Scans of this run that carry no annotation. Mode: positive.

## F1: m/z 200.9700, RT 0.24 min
MZ: 190.989, 134.999, 200.973, 162.994, 141.102, 153.010, 84.960, 172.977, 191.990, 84.081, 70.065, 113.107, 142.106, 144.983
Intensity: 100, 27, 26, 26, 20, 13, 11, 9, 7, 4, 4, 3, 3, 3

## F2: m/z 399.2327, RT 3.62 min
MZ: 399.234, 86.097, 251.176, 234.148
Intensity: 100, 23, 9, 6

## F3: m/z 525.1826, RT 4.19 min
MZ: 445.227, 427.215, 409.203, 525.183, 183.923
Intensity: 100, 65, 13, 9, 9

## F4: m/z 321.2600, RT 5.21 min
MZ: 321.258, 109.101, 135.080, 185.132, 153.091, 251.099, 93.070, 69.070, 107.086, 95.085, 182.006
Intensity: 100, 13, 11, 8, 8, 7, 7, 7, 7, 6, 6

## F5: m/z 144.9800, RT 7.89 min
MZ: 121.966, 62.929, 103.955, 144.982
Intensity: 100, 19, 14, 4

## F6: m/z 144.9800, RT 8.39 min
MZ: 121.966, 62.929, 103.956, 144.982, 122.970
Intensity: 100, 20, 14, 3, 1

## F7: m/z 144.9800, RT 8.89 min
MZ: 121.966, 62.929, 103.956, 144.982, 80.940
Intensity: 100, 19, 14, 4, 1

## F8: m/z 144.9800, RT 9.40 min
MZ: 121.966, 62.929, 103.956, 144.982
Intensity: 100, 21, 13, 3

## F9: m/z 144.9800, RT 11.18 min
MZ: 121.966, 62.929, 103.956, 144.982, 120.965
Intensity: 100, 23, 11, 4, 2

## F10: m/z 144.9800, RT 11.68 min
MZ: 121.966, 62.929, 103.956, 144.982, 120.965
Intensity: 100, 21, 18, 2, 1

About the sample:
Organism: Mus musculus
MS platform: Q Exactive
Treatment: vehicle (borate-buffered saline)
Latitude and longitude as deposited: 40.10 N, 107.25 W
Method: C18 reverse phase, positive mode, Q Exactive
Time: day 62
Social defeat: SD
Setting: chronic disruption of rhythms
Strain: C57BL/6N
Material: feces
Title: ONR Primary - Stool
Tags: GNPS, stool, sleep, metabolomics
Repository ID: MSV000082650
